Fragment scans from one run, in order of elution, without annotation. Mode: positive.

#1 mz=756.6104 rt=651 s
> 184.078:5%
> 686.614:12%
> 687.550:4%
> 687.619:7%
> 688.623:100%
> 689.629:51%
> 690.633:11%
> 692.614:12%
> 754.595:4%
> 756.605:5%

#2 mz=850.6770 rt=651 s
> 227.131:1%
> 264.276:2%
> 265.274:2%
> 310.314:1%
> 346.297:2%
> 542.349:1%
> 643.590:1%
> 667.494:2%
> 669.580:1%
> 688.610:2%
> 817.569:2%
> 846.607:3%
> 846.688:3%
> 847.684:7%
> 848.515:1%
> 848.645:3%
> 848.692:6%
> 848.835:2%
> 850.679:100%

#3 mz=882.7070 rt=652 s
> 123.121:3%
> 247.173:3%
> 286.257:3%
> 745.514:4%
> 819.711:4%
> 878.654:6%
> 878.722:6%
> 879.629:5%
> 879.704:10%
> 880.688:10%
> 880.834:4%
> 882.715:100%

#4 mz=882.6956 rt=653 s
> 147.112:4%
> 220.095:3%
> 223.074:3%
> 235.134:4%
> 264.267:3%
> 321.090:4%
> 337.313:4%
> 688.548:3%
> 815.495:5%
> 850.604:4%
> 878.679:4%
> 879.709:6%
> 880.595:6%
> 880.686:12%
> 882.699:100%

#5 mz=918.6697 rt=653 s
> 226.933:4%
> 232.096:4%
> 244.102:4%
> 841.521:4%
> 848.685:4%
> 850.681:100%
> 851.514:6%
> 851.635:15%
> 851.687:33%
> 852.668:26%
> 853.647:6%
> 853.684:8%
> 854.664:7%
> 855.684:6%
> 915.547:4%
> 915.618:4%
> 916.611:4%
> 918.678:21%

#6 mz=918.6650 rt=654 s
> 120.986:5%
> 158.962:10%
> 226.946:9%
> 835.637:6%
> 847.687:5%
> 850.453:8%
> 850.521:12%
> 850.674:100%
> 851.503:6%
> 851.679:35%
> 852.441:5%
> 852.684:39%
> 853.604:5%
> 853.684:17%
> 854.572:6%
> 854.690:9%
> 885.645:6%
> 887.634:5%
> 902.922:5%
> 915.604:6%
> 915.674:7%
> 918.661:23%

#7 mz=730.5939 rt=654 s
> 137.110:5%
> 177.100:5%
> 237.095:8%
> 240.265:4%
> 254.279:7%
> 365.203:6%
> 365.280:5%
> 384.256:4%
> 556.456:4%
> 660.588:27%
> 661.584:15%
> 662.504:20%
> 662.604:100%
> 663.610:56%
> 664.453:6%
> 664.495:8%
> 664.533:8%
> 664.607:17%
> 686.455:11%
> 695.567:4%
> 700.510:4%
> 712.555:4%
> 726.719:21%
> 727.396:5%
> 727.470:20%
> 727.519:12%
> 727.629:5%
> 727.756:25%
> 728.401:5%
> 728.479:13%
> 728.553:5%
> 728.594:8%
> 728.687:9%
> 728.788:12%

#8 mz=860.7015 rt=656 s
> 116.065:2%
> 158.943:2%
> 158.964:3%
> 226.957:7%
> 311.323:2%
> 328.319:2%
> 348.333:2%
> 355.222:2%
> 384.385:2%
> 656.577:4%
> 656.625:3%
> 657.602:6%
> 680.564:2%
> 680.626:2%
> 692.624:2%
> 726.602:2%
> 842.722:2%
> 856.679:2%
> 858.554:2%
> 858.681:6%
> 860.696:100%

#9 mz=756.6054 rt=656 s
> 167.058:28%
> 184.075:20%
> 221.086:7%
> 225.045:23%
> 226.045:13%
> 239.093:34%
> 299.064:85%
> 300.060:31%
> 344.976:8%
> 355.075:19%
> 359.024:19%
> 360.026:16%
> 361.027:7%
> 414.969:6%
> 415.035:14%
> 429.083:12%
> 430.091:7%
> 431.067:7%
> 503.115:10%
> 504.111:8%
> 619.592:8%
> 620.368:12%
> 620.421:13%
> 621.437:7%
> 686.601:14%
> 687.615:8%
> 688.514:8%
> 688.622:100%
> 689.618:70%
> 690.625:13%
> 692.616:30%
> 752.784:7%
> 753.518:7%
> 753.777:12%
> 754.581:8%
> 754.755:13%

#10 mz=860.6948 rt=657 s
> 151.153:1%
> 158.967:3%
> 204.055:1%
> 219.054:1%
> 226.947:6%
> 275.111:1%
> 292.304:1%
> 310.316:1%
> 320.138:1%
> 326.229:1%
> 426.390:1%
> 656.471:1%
> 656.559:3%
> 656.593:3%
> 657.589:2%
> 680.618:2%
> 680.643:2%
> 698.604:1%
> 700.627:1%
> 857.635:2%
> 857.781:1%
> 858.388:2%
> 858.583:1%
> 858.657:1%
> 860.693:100%

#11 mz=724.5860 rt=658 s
> 353.234:8%
> 357.156:4%
> 357.196:4%
> 542.488:4%
> 656.447:4%
> 656.594:100%
> 657.457:5%
> 657.596:45%
> 658.450:3%
> 658.601:14%
> 660.595:6%
> 685.446:10%
> 686.448:4%
> 721.555:4%
> 721.605:6%
> 722.615:4%
> 722.697:4%

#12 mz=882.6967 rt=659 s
> 108.996:1%
> 278.195:1%
> 369.162:1%
> 377.209:2%
> 662.567:1%
> 663.601:1%
> 878.695:2%
> 879.698:3%
> 879.745:2%
> 880.510:2%
> 880.676:3%
> 880.816:1%
> 882.695:100%

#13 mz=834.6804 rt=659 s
> 95.078:2%
> 119.084:2%
> 135.123:2%
> 264.267:6%
> 413.385:2%
> 467.210:2%
> 536.503:3%
> 630.567:4%
> 650.507:2%
> 831.623:2%
> 832.350:2%
> 832.507:4%
> 832.589:10%
> 832.659:16%
> 832.790:4%
> 832.833:3%
> 834.677:100%

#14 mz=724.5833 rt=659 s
> 112.121:4%
> 137.046:5%
> 229.180:4%
> 235.096:7%
> 264.270:11%
> 273.182:4%
> 311.121:4%
> 336.205:4%
> 353.220:4%
> 357.201:5%
> 422.330:4%
> 641.548:4%
> 656.373:4%
> 656.500:19%
> 656.591:100%
> 656.712:4%
> 657.400:4%
> 657.440:5%
> 657.595:59%
> 658.593:14%
> 660.543:5%
> 660.589:6%
> 668.564:4%
> 685.431:18%
> 686.432:6%
> 694.567:4%
> 721.426:4%
> 721.486:5%
> 721.621:13%
> 722.602:7%
> 722.674:4%

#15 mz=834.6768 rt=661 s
> 117.961:1%
> 146.969:1%
> 184.074:1%
> 203.050:1%
> 226.952:1%
> 252.261:1%
> 264.272:3%
> 282.282:1%
> 403.297:1%
> 465.266:1%
> 467.302:1%
> 631.525:1%
> 638.453:1%
> 649.504:2%
> 672.573:1%
> 672.641:1%
> 673.613:1%
> 673.659:1%
> 694.627:1%
> 721.712:1%
> 777.580:1%
> 830.724:1%
> 831.738:1%
> 832.654:6%
> 834.673:100%

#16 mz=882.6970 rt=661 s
> 215.180:1%
> 236.239:1%
> 402.217:1%
> 662.514:1%
> 849.464:1%
> 850.624:1%
> 878.702:2%
> 879.677:1%
> 880.665:3%
> 880.724:2%
> 882.698:100%

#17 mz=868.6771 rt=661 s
> 123.118:3%
> 158.974:4%
> 160.036:2%
> 664.448:3%
> 688.479:3%
> 865.597:2%
> 866.681:7%
> 866.737:5%
> 868.684:100%

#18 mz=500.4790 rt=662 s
> 97.108:2%
> 106.067:2%
> 107.075:2%
> 109.106:2%
> 121.096:2%
> 122.983:2%
> 190.167:4%
> 204.167:2%
> 218.185:2%
> 248.230:5%
> 260.238:2%
> 261.239:2%
> 276.229:4%
> 276.270:4%
> 288.260:2%
> 290.232:2%
> 304.262:3%
> 373.371:2%
> 386.386:2%
> 472.412:2%
> 473.477:2%
> 482.467:9%
> 483.467:3%
> 498.375:3%
> 498.498:42%
> 500.477:100%

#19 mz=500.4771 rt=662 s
> 107.090:1%
> 115.030:1%
> 115.061:1%
> 120.082:2%
> 121.100:1%
> 158.958:1%
> 190.165:1%
> 231.088:1%
> 232.120:1%
> 248.158:1%
> 248.236:3%
> 249.206:1%
> 260.231:3%
> 262.217:2%
> 273.012:2%
> 274.260:2%
> 276.230:2%
> 276.264:1%
> 277.247:2%
> 288.205:2%
> 288.268:3%
> 290.248:1%
> 300.273:2%
> 304.261:2%
> 453.264:2%
> 471.206:2%
> 472.497:1%
> 482.403:1%
> 482.475:8%
> 483.479:3%
> 484.364:1%
> 485.339:1%
> 498.291:2%
> 498.338:2%
> 498.495:39%
> 500.476:100%

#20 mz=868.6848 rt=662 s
> 146.975:6%
> 158.963:4%
> 262.228:3%
> 264.266:3%
> 268.274:3%
> 428.319:3%
> 526.508:3%
> 662.618:3%
> 865.685:5%
> 866.615:4%
> 866.666:12%
> 868.681:100%

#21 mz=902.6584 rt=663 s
> 668.601:3%
> 832.627:4%
> 833.604:4%
> 834.439:4%
> 834.484:4%
> 834.670:100%
> 835.508:4%
> 835.602:23%
> 835.682:59%
> 836.593:4%
> 836.676:25%
> 837.653:5%
> 837.688:9%
> 838.624:4%

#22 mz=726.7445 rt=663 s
> 184.038:4%
> 209.109:3%
> 218.078:3%
> 226.228:4%
> 264.278:3%
> 266.277:4%
> 357.203:8%
> 396.354:4%
> 543.496:3%
> 588.938:3%
> 656.496:6%
> 656.593:54%
> 657.510:6%
> 657.598:29%
> 658.614:7%
> 660.591:5%
> 662.499:4%
> 662.547:9%
> 662.604:10%
> 666.481:5%
> 685.421:11%
> 686.409:7%
> 697.733:4%
> 723.551:5%
> 723.625:4%
> 724.539:4%
> 724.647:6%
> 724.729:8%
> 726.744:100%

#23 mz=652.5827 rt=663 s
> 101.066:4%
> 106.073:5%
> 116.071:4%
> 131.055:4%
> 156.075:5%
> 265.261:5%
> 280.259:5%
> 282.174:6%
> 282.273:5%
> 306.231:5%
> 308.274:9%
> 336.338:5%
> 352.328:5%
> 355.227:4%
> 356.309:5%
> 366.263:4%
> 366.295:5%
> 380.313:7%
> 384.324:6%
> 387.245:5%
> 546.552:4%
> 587.478:4%
> 590.546:6%
> 591.522:6%
> 608.582:4%
> 609.561:6%
> 614.564:4%
> 618.545:5%
> 634.539:5%
> 634.590:6%
> 635.492:5%
> 649.591:5%
> 650.494:6%
> 650.635:8%
> 652.584:100%

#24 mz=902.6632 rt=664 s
> 834.675:100%
> 835.510:3%
> 835.687:49%
> 836.580:5%
> 836.679:12%

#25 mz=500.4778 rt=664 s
> 107.077:2%
> 248.241:3%
> 260.241:3%
> 262.265:2%
> 276.237:4%
> 277.276:2%
> 302.294:4%
> 304.232:3%
> 304.265:3%
> 472.456:2%
> 482.474:7%
> 483.448:3%
> 498.412:5%
> 498.502:45%
> 500.479:100%

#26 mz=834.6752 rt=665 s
> 203.053:1%
> 264.274:1%
> 672.636:1%
> 832.649:2%
> 834.676:100%

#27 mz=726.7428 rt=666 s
> 109.108:4%
> 134.999:4%
> 162.101:4%
> 217.111:4%
> 252.272:6%
> 264.250:6%
> 265.144:4%
> 357.201:10%
> 452.355:4%
> 476.114:4%
> 540.473:4%
> 656.490:6%
> 656.599:52%
> 657.567:17%
> 657.598:21%
> 658.533:4%
> 658.596:8%
> 659.581:4%
> 661.543:6%
> 662.547:4%
> 662.593:16%
> 663.585:4%
> 685.361:7%
> 685.422:39%
> 686.339:5%
> 686.419:7%
> 697.740:7%
> 708.401:4%
> 723.589:7%
> 724.493:9%
> 724.583:4%
> 724.700:14%
> 724.748:15%
> 726.745:100%

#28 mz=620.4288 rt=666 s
> 152.965:8%
> 167.983:8%
> 238.236:9%
> 246.205:7%
> 250.256:7%
> 264.266:38%
> 266.274:7%
> 294.278:7%
> 296.262:8%
> 331.955:17%
> 351.949:11%
> 352.370:8%
> 352.930:7%
> 353.325:7%
> 362.299:8%
> 378.338:7%
> 395.972:9%
> 414.905:7%
> 455.978:9%
> 475.976:9%
> 477.954:13%
> 540.001:17%
> 557.973:10%
> 558.017:12%
> 617.540:16%
> 618.450:9%
> 618.486:19%
> 618.565:11%
> 620.430:100%

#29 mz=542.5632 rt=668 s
> 256.263:8%
> 311.279:3%
> 540.459:4%
> 540.545:9%
> 542.564:100%

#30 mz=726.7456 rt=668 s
> 140.028:4%
> 236.080:4%
> 254.275:4%
> 264.233:5%
> 357.133:5%
> 357.191:7%
> 410.319:4%
> 525.321:4%
> 656.602:35%
> 657.568:14%
> 657.607:15%
> 658.565:5%
> 658.603:4%
> 660.574:4%
> 662.606:7%
> 669.595:4%
> 685.343:5%
> 685.422:15%
> 686.393:5%
> 686.437:10%
> 697.748:9%
> 723.607:7%
> 724.459:5%
> 724.519:5%
> 724.614:5%
> 724.647:6%
> 724.736:10%
> 726.749:100%

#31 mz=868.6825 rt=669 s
> 158.950:4%
> 226.948:4%
> 250.092:5%
> 259.081:3%
> 365.220:4%
> 732.536:4%
> 865.689:7%
> 866.597:8%
> 866.704:19%
> 868.683:100%

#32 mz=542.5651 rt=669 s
> 280.244:3%
> 482.457:3%
> 540.530:9%
> 542.564:100%

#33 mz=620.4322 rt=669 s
> 106.972:7%
> 165.010:7%
> 186.062:7%
> 195.150:7%
> 248.985:8%
> 264.265:26%
> 266.276:8%
> 269.929:7%
> 282.258:7%
> 393.934:8%
> 393.975:18%
> 455.966:10%
> 477.993:10%
> 540.015:32%
> 617.555:13%
> 617.594:11%
> 618.520:16%
> 618.564:24%
> 618.606:13%
> 620.428:100%

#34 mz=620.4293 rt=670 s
> 121.105:6%
> 250.213:7%
> 264.273:13%
> 265.273:8%
> 322.302:7%
> 331.957:8%
> 351.966:6%
> 365.235:6%
> 393.956:14%
> 413.959:6%
> 413.995:8%
> 415.981:8%
> 475.979:11%
> 477.993:19%
> 511.469:6%
> 540.006:21%
> 569.515:6%
> 586.447:8%
> 617.517:6%
> 617.549:12%
> 618.563:14%
> 620.429:100%

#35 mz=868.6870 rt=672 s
> 204.141:3%
> 365.190:3%
> 384.270:2%
> 483.281:3%
> 530.264:3%
> 730.616:3%
> 742.245:3%
> 864.673:9%
> 865.641:6%
> 865.695:6%
> 866.688:24%
> 868.692:100%

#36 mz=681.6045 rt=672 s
> 221.229:5%
> 257.182:6%
> 276.215:5%
> 294.297:8%
> 295.297:8%
> 339.287:8%
> 340.300:5%
> 397.278:5%
> 409.321:7%
> 437.195:5%
> 616.534:5%
> 616.565:5%
> 622.586:5%
> 678.588:10%
> 679.566:8%
> 681.603:100%

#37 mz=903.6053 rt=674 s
> 158.960:4%
> 423.137:3%
> 479.218:5%
> 551.267:18%
> 552.274:11%
> 553.255:4%
> 553.297:4%
> 561.479:3%
> 624.296:20%
> 625.302:74%
> 626.306:27%
> 627.301:10%
> 702.635:4%
> 834.440:6%
> 834.555:11%
> 834.679:100%
> 835.497:5%
> 835.686:60%
> 836.679:25%
> 837.649:5%
> 837.704:9%
> 840.666:4%
> 856.680:4%
> 857.560:5%
> 857.657:3%
> 901.691:4%
> 901.807:4%
> 903.609:84%

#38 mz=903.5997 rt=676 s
> 320.223:4%
> 405.284:3%
> 410.855:3%
> 479.254:3%
> 551.255:4%
> 552.252:4%
> 565.279:6%
> 624.229:3%
> 624.292:17%
> 625.195:7%
> 625.296:55%
> 626.308:22%
> 627.315:4%
> 834.537:9%
> 834.675:100%
> 834.789:4%
> 835.580:9%
> 835.685:47%
> 836.608:6%
> 836.676:12%
> 837.038:3%
> 837.693:8%
> 856.647:5%
> 900.653:3%
> 901.671:5%
> 903.606:59%

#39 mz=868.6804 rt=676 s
> 125.078:4%
> 146.984:5%
> 250.120:4%
> 732.654:4%
> 864.697:6%
> 865.663:9%
> 865.739:8%
> 866.637:11%
> 866.702:35%
> 868.693:100%

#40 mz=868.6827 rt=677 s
> 216.928:5%
> 226.941:8%
> 329.210:6%
> 643.567:4%
> 662.593:5%
> 706.608:4%
> 732.657:9%
> 733.686:5%
> 864.679:14%
> 865.652:6%
> 866.599:13%
> 866.636:15%
> 866.709:32%
> 868.687:100%

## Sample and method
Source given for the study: animalia
Mass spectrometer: maXis
Preparation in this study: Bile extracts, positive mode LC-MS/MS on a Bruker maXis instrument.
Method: positive mode LC-MS/MS, maXis
Material: bile
Dataset: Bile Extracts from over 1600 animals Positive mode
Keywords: Bile Acids, Animals, Bile Salts
MassIVE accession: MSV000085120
